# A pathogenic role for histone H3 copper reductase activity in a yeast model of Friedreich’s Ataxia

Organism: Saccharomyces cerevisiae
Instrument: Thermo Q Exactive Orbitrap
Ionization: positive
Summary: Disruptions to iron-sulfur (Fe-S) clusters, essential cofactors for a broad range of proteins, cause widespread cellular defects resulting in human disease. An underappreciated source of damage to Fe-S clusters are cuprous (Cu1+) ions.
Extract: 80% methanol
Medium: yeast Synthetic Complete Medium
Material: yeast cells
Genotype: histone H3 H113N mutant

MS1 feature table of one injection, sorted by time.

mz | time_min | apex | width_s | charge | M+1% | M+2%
311.124 | 7.80 | 2.6e5 | 11 | - | - | -
74.024 | 7.80 | 2.5e5 | 33 | - | - | -
157.097 | 7.84 | 1.1e6 | 25 | - | - | -
136.590 | 7.84 | 1.0e6 | 11 | - | - | -
316.161 | 7.84 | 9.2e5 | 14 | - | - | -
134.058 | 7.84 | 8.3e5 | 19 | - | - | -
115.087 | 7.84 | 6.2e5 | 17 | - | - | -
136.061 | 7.84 | 4.5e5 | 19 | - | - | -
73.902 | 7.84 | 3.8e5 | 11 | - | - | -
163.054 | 7.84 | 2.5e5 | 17 | - | - | -
409.139 | 7.84 | 2.0e5 | 14 | - | - | -
204.134 | 7.89 | 1.0e6 | 14 | - | - | -
251.113 | 7.89 | 8.1e5 | 17 | - | - | -
914.179 | 7.89 | 5.8e5 | 11 | - | - | -
225.087 | 7.89 | 4.8e5 | 11 | - | - | -
189.087 | 7.89 | 2.3e5 | 17 | - | - | -
402.144 | 7.89 | 2.3e5 | 17 | - | - | -
174.087 | 7.89 | 1.8e5 | 14 | - | - | -
283.175 | 7.89 | 1.4e5 | 14 | - | - | -
125.071 | 7.89 | 1.3e5 | 14 | - | - | -
501.132 | 7.94 | 1.4e6 | 11 | 1 | 22 | -
251.056 | 7.94 | 1.2e6 | 14 | - | - | -
234.043 | 7.94 | 6.3e5 | 14 | - | - | -
332.657 | 7.94 | 5.7e5 | 25 | - | - | -
277.103 | 7.94 | 5.4e5 | 14 | - | - | -
251.178 | 7.94 | 5.0e5 | 17 | - | - | -
462.157 | 7.94 | 4.3e5 | 14 | - | - | -
301.187 | 7.94 | 4.3e5 | 17 | - | - | -
442.747 | 7.94 | 3.9e5 | 17 | - | - | -
315.159 | 7.94 | 3.8e5 | 14 | - | - | -
218.114 | 7.94 | 2.4e5 | 25 | - | - | -
273.052 | 7.94 | 2.0e5 | 11 | - | - | -
194.085 | 7.94 | 2.0e5 | 17 | - | - | -
375.133 | 7.94 | 1.9e5 | 11 | - | - | -
320.091 | 7.94 | 1.9e5 | 14 | - | - | -
388.128 | 7.98 | 1.3e6 | 17 | 1 | 16 | -
87.045 | 7.98 | 1.1e6 | 11 | - | - | -
252.068 | 7.98 | 9.6e5 | 17 | - | - | -
88.040 | 7.98 | 9.2e5 | 11 | - | - | -
432.155 | 7.98 | 7.8e5 | 17 | - | - | -
86.061 | 7.98 | 6.8e5 | 17 | - | - | -
122.027 | 7.98 | 6.2e5 | 17 | - | - | -
549.197 | 7.98 | 4.3e5 | 14 | - | - | -
106.039 | 7.98 | 4.2e5 | 14 | - | - | -
307.943 | 7.98 | 4.1e5 | 25 | - | - | -
309.280 | 7.98 | 3.2e5 | 11 | - | - | -
101.060 | 7.98 | 3.1e5 | 14 | - | - | -
161.128 | 7.98 | 3.1e5 | 11 | - | - | -
454.160 | 7.98 | 2.9e5 | 20 | - | - | -
295.122 | 7.98 | 2.3e5 | 20 | - | - | -
278.124 | 7.98 | 2.1e5 | 11 | - | - | -
205.064 | 7.98 | 1.8e5 | 11 | - | - | -
100.076 | 7.98 | 1.6e5 | 20 | - | - | -
156.099 | 8.03 | 1.4e6 | 25 | - | - | -
148.097 | 8.03 | 1.4e6 | 14 | - | - | -
390.198 | 8.03 | 1.1e6 | 17 | - | - | -
308.026 | 8.03 | 9.5e5 | 11 | - | - | -
290.080 | 8.03 | 8.7e5 | 19 | - | - | -
463.160 | 8.03 | 8.7e5 | 17 | - | - | -
106.062 | 8.03 | 6.8e5 | 14 | - | - | -
333.177 | 8.03 | 3.0e5 | 11 | - | - | -
77.284 | 8.03 | 3.0e5 | 14 | - | - | -
140.053 | 8.03 | 3.0e5 | 14 | - | - | -
171.149 | 8.03 | 2.7e5 | 22 | - | - | -
104.083 | 8.03 | 1.3e5 | 11 | - | - | -
246.156 | 8.08 | 1.2e6 | 14 | - | - | -
88.040 | 8.08 | 1.2e6 | 11 | - | - | -
233.059 | 8.08 | 9.0e5 | 19 | - | - | -
519.179 | 8.08 | 8.3e5 | 14 | 1 | 23 | -
308.231 | 8.08 | 6.8e5 | 25 | - | - | -
330.073 | 8.08 | 5.9e5 | 30 | - | - | -
523.147 | 8.08 | 5.7e5 | 17 | - | - | -
308.120 | 8.08 | 5.5e5 | 11 | - | - | -
76.020 | 8.08 | 3.2e5 | 22 | - | - | -
107.047 | 8.08 | 2.7e5 | 14 | - | - | -
263.088 | 8.08 | 2.6e5 | 11 | - | - | -
83.061 | 8.08 | 2.1e5 | 22 | - | - | -
526.181 | 8.08 | 2.1e5 | 11 | - | - | -
76.022 | 8.13 | 1.1e6 | 19 | - | - | -
218.150 | 8.13 | 8.5e5 | 30 | - | - | -
77.022 | 8.13 | 8.0e5 | 19 | - | - | -
106.052 | 8.13 | 6.4e5 | 17 | - | - | -
331.172 | 8.13 | 2.5e5 | 14 | - | - | -
436.150 | 8.13 | 2.0e5 | 25 | - | - | -
106.061 | 8.13 | 1.7e5 | 17 | - | - | -
148.033 | 8.17 | 1.3e6 | 28 | - | - | -
131.034 | 8.17 | 1.0e6 | 11 | - | - | -
379.128 | 8.17 | 1.0e6 | 19 | - | - | -
176.040 | 8.17 | 9.8e5 | 25 | - | - | -
308.057 | 8.17 | 4.1e5 | 14 | - | - | -
283.078 | 8.17 | 2.6e5 | 22 | - | - | -
419.315 | 8.17 | 2.1e5 | 25 | - | - | -
176.092 | 8.22 | 9.6e5 | 25 | - | - | -
308.142 | 8.22 | 3.9e5 | 19 | - | - | -
298.097 | 8.22 | 3.9e5 | 11 | - | - | -
70.065 | 8.22 | 3.4e5 | 25 | - | - | -
130.055 | 8.26 | 6.4e5 | 19 | - | - | -
359.148 | 8.26 | 5.4e5 | 22 | - | - | -
103.063 | 8.26 | 2.9e5 | 19 | - | - | -
160.073 | 8.31 | 4.1e5 | 16 | - | - | -
